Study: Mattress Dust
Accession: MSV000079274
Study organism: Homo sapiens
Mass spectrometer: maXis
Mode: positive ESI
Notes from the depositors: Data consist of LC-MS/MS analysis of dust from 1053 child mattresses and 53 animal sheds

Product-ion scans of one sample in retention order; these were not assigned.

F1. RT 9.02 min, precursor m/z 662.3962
(549.314;5),(662.396;100)

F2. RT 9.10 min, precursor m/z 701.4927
(184.073;32),(185.079;3),(701.493;100)

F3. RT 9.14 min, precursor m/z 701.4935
(184.073;55),(185.078;4),(701.493;100)

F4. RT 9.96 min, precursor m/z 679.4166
(325.211;4),(677.411;4),(679.417;100)

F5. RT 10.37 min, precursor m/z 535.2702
(307.110;2),(363.169;2),(419.234;1),(441.212;3),(447.218;1),(447.246;1),(462.237;2),(463.284;4),(476.257;8),(497.277;13),(498.282;2),(507.276;5),(508.279;2),(520.246;3),(532.415;2),(533.415;2),(535.270;100)

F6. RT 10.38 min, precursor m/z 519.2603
(307.110;2),(364.173;2),(519.261;100)

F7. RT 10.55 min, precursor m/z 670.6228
(320.295;65),(321.297;21),(334.311;7),(391.369;8),(653.598;7),(670.623;100)

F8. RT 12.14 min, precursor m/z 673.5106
(281.172;4),(387.335;18),(388.333;8),(435.240;3),(543.443;3),(585.461;23),(586.467;6),(587.477;3),(631.499;4),(673.511;100)

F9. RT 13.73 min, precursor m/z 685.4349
(553.337;3),(685.434;100)
